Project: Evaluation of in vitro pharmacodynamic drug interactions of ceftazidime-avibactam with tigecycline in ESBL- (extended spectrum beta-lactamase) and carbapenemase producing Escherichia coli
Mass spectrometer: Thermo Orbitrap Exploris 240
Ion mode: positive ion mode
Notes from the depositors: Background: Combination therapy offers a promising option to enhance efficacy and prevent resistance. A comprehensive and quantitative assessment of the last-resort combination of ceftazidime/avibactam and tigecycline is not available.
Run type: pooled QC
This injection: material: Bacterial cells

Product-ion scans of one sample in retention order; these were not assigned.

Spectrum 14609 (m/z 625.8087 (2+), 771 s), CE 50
- major [>30%]: 155.082	228.407
- moderate [5-30%]: 140.964	171.077	178.846	228.245	228.346	228.462	244.165	318.725	377.025	603.816	784.279

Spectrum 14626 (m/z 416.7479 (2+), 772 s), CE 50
- major [>30%]: 173.129	228.417
- moderate [5-30%]: 115.087	129.102	130.087	145.851	235.421	241.130	315.087	343.622	408.470	495.852	632.372	676.010

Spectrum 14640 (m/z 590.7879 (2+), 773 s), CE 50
- major [>30%]: 127.086	159.563	228.403	228.432	239.025	303.646	395.963	640.150

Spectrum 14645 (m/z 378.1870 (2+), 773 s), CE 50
- major [>30%]: 217.119	228.422
- moderate [5-30%]: 84.081	117.309	123.370	228.442	274.394	315.553	504.190

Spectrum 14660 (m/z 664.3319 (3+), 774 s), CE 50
- major [>30%]: 228.417
- moderate [5-30%]: 152.083	157.587	171.077	215.112	225.282	231.411	274.098	401.920	649.670	650.000	650.333	664.335	788.098	1152.054	1974.606

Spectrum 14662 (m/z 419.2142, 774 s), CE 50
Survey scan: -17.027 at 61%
- major [>30%]: 70.065
- moderate [5-30%]: 84.081	86.060	127.087

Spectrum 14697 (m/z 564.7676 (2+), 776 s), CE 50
- major [>30%]: 127.087	187.107	228.386	228.431	228.446	609.845	642.294	672.317	798.364
- moderate [5-30%]: 228.315

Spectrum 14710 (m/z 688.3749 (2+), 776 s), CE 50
- major [>30%]: 228.417
- moderate [5-30%]: 143.082	171.077	496.421	526.291	603.319	616.772	679.103	688.376	729.881

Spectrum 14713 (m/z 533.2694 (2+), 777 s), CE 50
- major [>30%]: 228.397	228.429
- moderate [5-30%]: 129.102	132.414	170.828	316.582	432.672	474.536	612.315	644.704	647.140

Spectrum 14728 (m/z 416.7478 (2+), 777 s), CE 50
- major [>30%]: 173.129	228.424
- moderate [5-30%]: 88.660	94.563	98.859	112.088	141.185	176.630	209.459	464.856	632.364

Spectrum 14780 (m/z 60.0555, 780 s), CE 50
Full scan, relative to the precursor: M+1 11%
- major [>30%]: 43.018	60.055
- moderate [5-30%]: 42.034	43.029
- minor [<5%]: 43.419	44.068	49.649	55.560

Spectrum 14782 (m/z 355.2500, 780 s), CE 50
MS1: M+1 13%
- major [>30%]: 70.065	100.959	175.119	181.139

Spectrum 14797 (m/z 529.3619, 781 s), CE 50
- major [>30%]: 70.065	76.951	80.869	86.060	91.096	135.152	139.859	163.897	286.848

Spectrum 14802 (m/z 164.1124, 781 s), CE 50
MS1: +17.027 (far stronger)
- major [>30%]: 74.079	117.104	164.112
- moderate [5-30%]: 108.996

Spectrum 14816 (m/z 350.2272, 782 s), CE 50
- major [>30%]: 60.056	70.065	175.118	176.123
- moderate [5-30%]: 54.904	116.071	197.184	314.157

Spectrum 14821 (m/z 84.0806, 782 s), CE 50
- major [>30%]: 84.081
- moderate [5-30%]: 56.049

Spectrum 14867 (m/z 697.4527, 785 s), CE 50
- major [>30%]: 84.080	95.071	127.087	138.909	154.985	175.119	193.136	486.744

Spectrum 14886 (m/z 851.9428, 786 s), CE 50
- major [>30%]: 261.842	314.042	324.322	342.251

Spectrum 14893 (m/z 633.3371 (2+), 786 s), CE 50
- major [>30%]: 228.393	228.441	405.224	633.344
- moderate [5-30%]: 133.301	136.704	142.743	187.486	228.541	401.369	635.429

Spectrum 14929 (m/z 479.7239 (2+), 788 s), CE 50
- major [>30%]: 228.375	228.427
- moderate [5-30%]: 106.050	168.348	204.453	690.328

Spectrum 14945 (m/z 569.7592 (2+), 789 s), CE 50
- major [>30%]: 228.425
- moderate [5-30%]: 127.086	128.062	143.082	155.081	171.077	244.129	247.875	372.225	628.271	895.388	913.439

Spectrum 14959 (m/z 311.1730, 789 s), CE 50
- major [>30%]: 84.081	85.084
- minor [<5%]: 56.049	67.054	101.107	129.102	130.087	130.106	131.090	136.075	137.079	147.112	148.116	294.152

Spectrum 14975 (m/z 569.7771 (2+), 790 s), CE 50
- major [>30%]: 228.418
- moderate [5-30%]: 127.086	129.103	143.081	171.075	226.120	351.738	372.224	913.451

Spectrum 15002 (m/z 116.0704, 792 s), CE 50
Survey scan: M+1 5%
- major [>30%]: 70.065
- moderate [5-30%]: 116.071

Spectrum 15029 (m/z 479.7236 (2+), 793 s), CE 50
- major [>30%]: 228.426
- moderate [5-30%]: 106.050	119.178	130.478	150.359	178.666	228.395	251.857	273.951	554.242

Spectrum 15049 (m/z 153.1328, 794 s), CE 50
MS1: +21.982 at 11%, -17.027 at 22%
- major [>30%]: 89.097
- moderate [5-30%]: 136.106
- minor [<5%]: 59.059	72.071	153.133

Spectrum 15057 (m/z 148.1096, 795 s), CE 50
- major [>30%]: 84.081	85.084
- moderate [5-30%]: 131.090
- minor [<5%]: 56.049	57.053	68.057	130.086

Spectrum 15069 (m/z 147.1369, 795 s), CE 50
- major [>30%]: 84.081
- moderate [5-30%]: 130.086
- minor [<5%]: 56.050	67.054

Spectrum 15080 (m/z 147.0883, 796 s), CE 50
- major [>30%]: 84.081
- moderate [5-30%]: 130.086
- minor [<5%]: 56.049	67.054

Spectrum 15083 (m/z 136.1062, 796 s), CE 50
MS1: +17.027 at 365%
- major [>30%]: 89.097
- moderate [5-30%]: 136.106
- minor [<5%]: 59.059	91.054
